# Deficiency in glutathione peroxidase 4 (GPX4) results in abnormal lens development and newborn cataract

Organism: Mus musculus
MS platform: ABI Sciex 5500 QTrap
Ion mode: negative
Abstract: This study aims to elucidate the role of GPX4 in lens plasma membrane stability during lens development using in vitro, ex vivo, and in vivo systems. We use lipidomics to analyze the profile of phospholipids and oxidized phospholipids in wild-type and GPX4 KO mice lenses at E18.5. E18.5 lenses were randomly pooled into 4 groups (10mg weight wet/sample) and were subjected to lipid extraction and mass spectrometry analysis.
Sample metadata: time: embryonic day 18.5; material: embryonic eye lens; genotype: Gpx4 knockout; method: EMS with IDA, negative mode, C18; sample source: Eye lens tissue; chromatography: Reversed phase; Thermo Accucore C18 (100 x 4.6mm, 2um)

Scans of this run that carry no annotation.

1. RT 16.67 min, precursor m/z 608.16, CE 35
|mz|Abund|
|---|---|
|304.81|421|
|310.41|263|
|311.47|491|
|329.09|649|
|333.46|193|
|334.92|263|
|337.40|193|
|339.26|175|
|341.36|193|
|359.30|175|
|362.16|368|
|364.71|263|
|379.48|404|
|383.44|246|
|387.45|333|
|391.42|351|
|395.48|737|
|403.47|351|
|408.16|737|
|423.36|684|
|434.64|421|
|441.38|474|
|447.26|351|
|459.41|263|
|461.73|351|
|467.52|246|
|469.32|210|
|483.42|193|
|487.52|579|
|507.48|1000|
|519.72|351|
|523.56|421|
|527.68|631|
|547.45|438|
|567.51|947|
|587.54|421|

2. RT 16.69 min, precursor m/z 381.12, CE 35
|mz|Abund|
|---|---|
|168.38|59|
|198.46|79|
|208.24|75|
|216.43|125|
|230.16|57|
|232.35|150|
|236.48|57|
|248.29|50|
|252.15|64|
|254.33|111|
|256.32|148|
|260.41|61|
|272.07|96|
|276.36|109|
|280.55|79|
|292.50|52|
|294.29|48|
|296.65|66|
|297.30|50|
|298.22|48|
|300.40|639|
|301.81|48|
|312.37|141|
|314.28|43|
|316.48|120|
|320.53|605|
|332.35|73|
|334.64|66|
|336.31|41|
|340.37|880|
|352.51|62|
|360.36|1000|
|362.35|54|

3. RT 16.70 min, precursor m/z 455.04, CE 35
|mz|Abund|
|---|---|
|112.44|71|
|260.90|71|
|280.68|62|
|290.21|67|
|296.31|125|
|300.27|98|
|304.35|103|
|306.51|134|
|308.50|205|
|310.43|1000|
|314.40|67|
|316.68|165|
|318.48|147|
|322.46|62|
|326.45|120|
|328.39|268|
|330.35|161|
|331.18|89|
|334.48|339|
|346.38|183|
|350.43|237|
|354.37|228|
|356.40|62|
|366.43|161|
|368.39|71|
|370.45|98|
|372.33|80|
|374.41|335|
|388.57|143|
|394.50|625|
|406.60|67|
|408.80|451|
|410.57|85|
|414.36|393|
|426.48|94|
|434.47|732|

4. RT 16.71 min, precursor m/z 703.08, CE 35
|mz|Abund|
|---|---|
|309.55|173|
|311.76|240|
|322.57|293|
|328.59|440|
|340.68|360|
|374.65|267|
|378.43|173|
|380.41|187|
|382.68|280|
|394.62|653|
|398.75|520|
|400.43|333|
|402.41|280|
|404.52|200|
|420.50|400|
|436.14|320|
|438.57|507|
|442.54|240|
|450.09|493|
|458.36|307|
|472.47|533|
|474.50|333|
|478.40|613|
|494.64|333|
|522.45|240|
|536.46|213|
|538.56|453|
|542.64|187|
|556.73|253|
|562.61|320|
|582.61|347|
|594.48|213|
|602.58|360|
|622.53|693|
|642.72|480|
|682.56|1000|

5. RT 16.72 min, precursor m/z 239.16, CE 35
|mz|Abund|
|---|---|
|102.11|75|
|110.46|128|
|121.51|64|
|132.10|128|
|142.43|112|
|146.18|64|
|154.25|772|
|167.35|64|
|170.48|128|
|178.47|223|
|178.81|43|
|190.25|218|
|194.56|1000|
|195.42|75|
|196.34|569|
|198.35|766|
|218.67|75|

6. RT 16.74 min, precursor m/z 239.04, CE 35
|mz|Abund|
|---|---|
|108.25|48|
|132.26|54|
|134.30|279|
|150.28|136|
|152.04|143|
|154.32|388|
|165.51|82|
|166.37|129|
|168.14|68|
|170.26|197|
|178.33|360|
|194.55|1000|
|195.02|272|
|196.46|524|
|198.30|490|
|210.49|204|
|218.37|605|
|220.26|143|
|239.31|136|

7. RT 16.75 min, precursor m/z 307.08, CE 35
|mz|Abund|
|---|---|
|130.30|166|
|162.25|180|
|182.45|141|
|193.80|54|
|199.41|88|
|202.35|98|
|206.51|132|
|220.13|112|
|222.36|322|
|226.34|283|
|238.37|224|
|240.41|190|
|242.34|112|
|243.16|78|
|246.51|336|
|258.30|137|
|262.20|44|
|266.36|1000|
|278.45|137|
|286.25|346|
|286.63|88|

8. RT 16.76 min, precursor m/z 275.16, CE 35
|mz|Abund|
|---|---|
|126.17|86|
|138.24|171|
|140.48|80|
|142.26|171|
|150.96|137|
|159.98|69|
|164.37|103|
|170.24|154|
|170.75|143|
|178.44|194|
|188.18|69|
|194.32|131|
|206.45|245|
|208.44|86|
|214.23|480|
|226.32|194|
|230.64|383|
|232.42|434|
|234.36|537|
|254.38|1000|

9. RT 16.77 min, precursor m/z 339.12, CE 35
|mz|Abund|
|---|---|
|150.60|70|
|160.33|67|
|162.54|1000|
|180.84|40|
|192.22|67|
|194.31|104|
|198.43|101|
|214.66|84|
|220.28|64|
|232.45|104|
|234.49|191|
|235.46|111|
|238.45|77|
|251.06|47|
|254.28|332|
|270.49|128|
|276.24|70|
|278.26|383|
|280.40|67|
|298.37|651|
|310.57|74|
|318.35|755|
|319.47|94|

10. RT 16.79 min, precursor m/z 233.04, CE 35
|mz|Abund|
|---|---|
|116.40|250|
|145.09|114|
|164.52|458|
|165.18|52|
|166.49|302|
|168.12|62|
|168.60|187|
|172.33|364|
|186.51|510|
|188.51|302|
|192.21|1000|
|204.17|62|
|204.62|323|
|212.36|593|
|214.20|177|
|233.41|500|

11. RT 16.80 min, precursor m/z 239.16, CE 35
|mz|Abund|
|---|---|
|108.36|166|
|126.33|206|
|132.02|60|
|142.27|80|
|154.32|789|
|166.10|60|
|170.29|467|
|170.87|101|
|173.89|70|
|176.76|90|
|178.28|322|
|190.52|282|
|194.59|1000|
|195.34|126|
|196.39|593|
|198.11|171|
|198.67|121|
|218.38|417|
|220.50|101|
|222.52|111|

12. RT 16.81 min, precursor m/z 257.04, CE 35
|mz|Abund|
|---|---|
|154.28|824|
|154.89|116|
|196.36|1000|
|197.44|47|
|210.50|45|
|212.64|47|
|216.26|75|
|236.30|84|
|238.30|70|

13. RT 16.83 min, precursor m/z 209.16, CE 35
|mz|Abund|
|---|---|
|104.40|91|
|120.34|922|
|124.15|286|
|136.24|91|
|140.23|110|
|141.08|240|
|142.52|260|
|144.35|1000|
|145.18|78|
|148.43|117|
|160.46|273|
|162.37|97|
|164.49|753|
|165.34|71|
|168.31|461|
|169.18|58|
|180.46|292|
|188.20|175|
|188.62|442|
|193.80|58|
|209.38|195|

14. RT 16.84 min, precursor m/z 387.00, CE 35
|mz|Abund|
|---|---|
|196.38|287|
|197.88|40|
|213.46|41|
|238.38|1000|
|242.23|66|
|262.29|69|
|266.50|66|
|280.42|845|
|282.43|61|
|298.43|72|
|302.50|109|
|306.46|121|
|318.44|81|
|326.47|200|
|340.66|440|
|346.44|199|
|366.35|177|

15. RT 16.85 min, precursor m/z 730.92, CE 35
|mz|Abund|
|---|---|
|254.48|283|
|350.51|380|
|366.39|391|
|386.68|272|
|390.49|435|
|400.08|391|
|408.50|304|
|420.34|413|
|424.55|272|
|426.08|348|
|430.31|500|
|440.41|348|
|446.43|261|
|450.43|413|
|458.20|380|
|464.61|435|
|473.62|261|
|476.43|435|
|498.36|337|
|508.47|261|
|510.48|293|
|512.41|326|
|526.54|609|
|546.50|707|
|550.40|261|
|564.39|446|
|566.56|272|
|570.60|261|
|582.51|348|
|586.66|424|
|590.56|380|
|630.66|543|
|670.66|924|
|690.64|391|
|710.74|554|
|730.77|1000|

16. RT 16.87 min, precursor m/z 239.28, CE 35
|mz|Abund|
|---|---|
|110.29|77|
|154.30|326|
|168.51|160|
|178.27|248|
|190.66|66|
|194.45|1000|
|195.15|160|
|196.27|834|
|198.47|375|
|210.05|105|
|218.19|188|
|223.46|66|

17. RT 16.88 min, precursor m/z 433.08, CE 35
|mz|Abund|
|---|---|
|171.36|249|
|210.21|57|
|213.49|362|
|220.20|102|
|225.20|143|
|248.28|79|
|257.10|68|
|260.31|60|
|268.89|113|
|278.18|53|
|280.13|57|
|284.40|147|
|288.23|215|
|298.32|113|
|304.49|196|
|306.49|328|
|308.44|947|
|312.42|181|
|318.80|102|
|324.43|166|
|326.43|242|
|328.44|554|
|332.47|362|
|343.56|170|
|344.47|245|
|348.48|211|
|350.32|53|
|352.49|547|
|364.33|75|
|365.16|91|
|368.40|91|
|372.37|634|
|384.35|196|
|392.43|868|
|404.51|189|
|412.45|1000|

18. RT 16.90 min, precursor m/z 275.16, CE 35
|mz|Abund|
|---|---|
|130.13|112|
|136.14|174|
|138.43|62|
|140.39|161|
|142.33|93|
|158.28|62|
|162.25|87|
|170.19|298|
|190.27|329|
|202.37|75|
|206.47|298|
|210.48|298|
|214.35|391|
|226.22|62|
|228.32|87|
|230.47|99|
|231.12|50|
|232.33|640|
|234.50|397|
|254.33|1000|

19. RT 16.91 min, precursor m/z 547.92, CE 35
|mz|Abund|
|---|---|
|219.55|69|
|278.52|54|
|299.50|48|
|305.68|102|
|311.14|69|
|319.45|99|
|327.38|72|
|333.35|54|
|343.38|195|
|346.20|63|
|347.52|75|
|350.84|105|
|353.26|57|
|355.20|66|
|359.45|105|
|361.34|51|
|365.27|93|
|366.47|84|
|367.55|60|
|374.64|66|
|377.61|69|
|381.41|108|
|383.44|117|
|401.39|108|
|403.54|177|
|407.43|87|
|421.36|96|
|427.55|186|
|443.39|57|
|447.46|135|
|461.43|51|
|467.43|258|
|487.46|383|
|507.52|168|
|527.51|213|
|547.58|1000|

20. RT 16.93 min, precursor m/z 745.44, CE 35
|mz|Abund|
|---|---|
|254.30|303|
|254.77|619|
|280.46|474|
|282.52|382|
|307.68|158|
|314.40|158|
|322.23|158|
|340.20|132|
|344.34|237|
|350.70|197|
|352.52|132|
|354.57|211|
|358.50|263|
|376.55|158|
|390.51|197|
|400.36|263|
|404.61|829|
|406.53|132|
|414.11|263|
|423.55|460|
|432.20|316|
|448.54|132|
|474.46|184|
|478.55|171|
|480.54|395|
|487.54|158|
|494.56|487|
|500.54|237|
|520.42|263|
|558.58|303|
|585.48|316|
|640.70|250|
|644.98|184|
|684.86|250|
|699.26|290|
|745.16|1000|

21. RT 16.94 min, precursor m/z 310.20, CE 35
|mz|Abund|
|---|---|
|136.37|474|
|137.04|200|
|152.18|59|
|164.95|74|
|181.35|156|
|185.33|163|
|186.22|126|
|193.20|89|
|201.36|141|
|203.12|104|
|205.43|985|
|205.94|44|
|209.43|637|
|221.51|311|
|223.22|74|
|223.86|74|
|225.21|356|
|225.86|59|
|229.57|660|
|241.45|207|
|245.41|326|
|249.40|1000|
|250.23|133|
|263.51|496|
|265.51|363|
|269.44|711|
|282.38|170|
|289.32|652|

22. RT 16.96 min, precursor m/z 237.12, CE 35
|mz|Abund|
|---|---|
|120.44|93|
|130.14|56|
|132.26|236|
|148.34|208|
|152.38|662|
|160.55|320|
|168.96|56|
|170.64|120|
|176.48|463|
|178.11|264|
|178.51|130|
|181.44|97|
|192.30|111|
|193.37|171|
|196.49|278|
|206.90|56|
|208.31|93|
|209.47|93|
|216.33|1000|
|217.22|42|
|218.88|56|

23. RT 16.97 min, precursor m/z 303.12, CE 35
|mz|Abund|
|---|---|
|154.26|390|
|154.94|57|
|170.45|78|
|196.40|1000|
|238.38|305|
|256.41|176|
|262.32|71|
|282.43|121|

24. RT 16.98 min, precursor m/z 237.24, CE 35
|mz|Abund|
|---|---|
|132.25|292|
|142.25|108|
|152.37|471|
|160.28|439|
|161.03|135|
|168.32|130|
|172.44|99|
|174.42|108|
|176.46|399|
|178.35|704|
|179.28|135|
|188.43|305|
|192.49|233|
|196.27|215|
|200.43|94|
|208.51|197|
|216.24|1000|

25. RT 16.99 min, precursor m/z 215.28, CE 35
|mz|Abund|
|---|---|
|154.26|1000|
|155.32|182|
|156.45|430|
|166.32|75|
|170.37|65|
|196.38|117|
|215.51|122|

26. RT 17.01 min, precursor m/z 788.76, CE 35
|mz|Abund|
|---|---|
|152.20|176|
|280.58|134|
|282.65|648|
|416.65|183|
|418.66|1000|
|419.64|57|
|434.86|65|
|436.59|798|
|701.10|432|

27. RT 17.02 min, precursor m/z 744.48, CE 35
|mz|Abund|
|---|---|
|254.89|69|
|280.64|1000|
|281.84|145|
|282.66|290|
|308.43|69|
|316.29|84|
|322.26|168|
|326.88|69|
|359.49|160|
|374.62|985|
|376.41|53|
|388.53|53|
|392.60|168|
|396.30|137|
|401.67|46|
|402.59|191|
|414.36|122|
|432.29|92|
|455.47|46|
|468.23|46|
|479.90|267|
|488.34|46|
|512.30|122|
|676.44|137|
|704.71|46|
|724.83|145|
|744.32|618|

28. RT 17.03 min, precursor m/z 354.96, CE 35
|mz|Abund|
|---|---|
|132.17|43|
|142.28|99|
|162.60|111|
|182.34|105|
|190.26|142|
|190.86|49|
|191.83|62|
|196.08|56|
|202.39|99|
|204.38|303|
|210.27|500|
|211.21|130|
|224.46|259|
|230.35|815|
|250.13|117|
|264.17|62|
|266.26|56|
|270.44|278|
|274.36|272|
|276.15|86|
|286.15|117|
|290.40|204|
|294.36|346|
|306.33|376|
|310.39|148|
|314.47|630|
|334.38|1000|
|336.42|228|
|339.70|49|

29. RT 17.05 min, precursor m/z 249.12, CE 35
|mz|Abund|
|---|---|
|144.54|677|
|160.44|258|
|164.31|1000|
|168.17|323|
|184.59|387|
|188.54|871|
|228.36|904|
|249.42|387|

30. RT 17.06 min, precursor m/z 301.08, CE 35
|mz|Abund|
|---|---|
|132.13|276|
|152.46|173|
|156.35|178|
|164.04|138|
|166.41|178|
|170.26|155|
|176.56|334|
|184.36|149|
|194.16|195|
|196.34|1000|
|198.23|719|
|200.20|155|
|212.67|173|
|216.39|207|
|220.46|144|
|232.31|299|
|236.11|69|
|240.48|615|
|252.21|92|
|254.64|138|
|260.42|546|
|280.47|449|

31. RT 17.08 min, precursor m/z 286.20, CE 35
|mz|Abund|
|---|---|
|112.26|1000|
|177.42|52|
|223.52|45|
|225.38|129|
|239.14|119|
|239.59|42|
|244.08|48|
|265.31|165|
|267.21|155|

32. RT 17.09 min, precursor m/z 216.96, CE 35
|mz|Abund|
|---|---|
|108.45|106|
|112.38|170|
|132.35|424|
|148.36|101|
|152.20|401|
|152.89|92|
|154.20|41|
|156.33|1000|
|158.16|55|
|160.25|46|
|176.26|147|
|178.26|115|
|195.92|46|
|196.45|254|
|198.60|83|

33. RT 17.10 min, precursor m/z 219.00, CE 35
|mz|Abund|
|---|---|
|154.34|122|
|155.16|59|
|156.31|169|
|157.33|91|
|158.34|59|
|171.42|181|
|172.57|1000|
|178.37|169|
|198.29|437|
|199.06|173|
|219.12|47|

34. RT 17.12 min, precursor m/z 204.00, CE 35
|mz|Abund|
|---|---|
|100.31|108|
|101.30|54|
|115.17|81|
|119.42|338|
|139.46|54|
|157.44|270|
|159.42|81|
|159.97|95|
|160.59|122|
|161.64|243|
|175.20|54|
|183.35|1000|
|184.10|54|
|188.76|122|
|204.34|514|

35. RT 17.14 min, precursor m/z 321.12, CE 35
|mz|Abund|
|---|---|
|280.26|295|
|300.16|1000|
|302.34|76|

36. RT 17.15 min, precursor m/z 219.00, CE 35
|mz|Abund|
|---|---|
|134.47|43|
|142.31|61|
|154.18|158|
|156.41|357|
|158.24|146|
|172.37|1000|
|176.26|54|
|198.33|447|

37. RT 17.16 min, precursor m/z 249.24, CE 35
|mz|Abund|
|---|---|
|116.44|232|
|118.68|209|
|144.24|174|
|146.19|93|
|160.60|407|
|164.20|360|
|168.50|163|
|176.27|546|
|182.27|221|
|184.68|244|
|188.38|337|
|188.81|93|
|204.59|186|
|208.23|256|
|228.24|1000|
|249.51|140|

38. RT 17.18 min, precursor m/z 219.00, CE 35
|mz|Abund|
|---|---|
|154.29|167|
|156.14|57|
|157.14|72|
|158.28|45|
|172.47|1000|
|198.17|140|

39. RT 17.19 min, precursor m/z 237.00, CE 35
|mz|Abund|
|---|---|
|198.10|52|
|216.29|1000|
|218.19|148|

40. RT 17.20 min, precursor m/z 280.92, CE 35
|mz|Abund|
|---|---|
|176.38|50|
|216.61|45|
|232.59|72|
|234.34|1000|
|238.31|285|
|240.37|60|
|260.41|50|
|262.43|52|
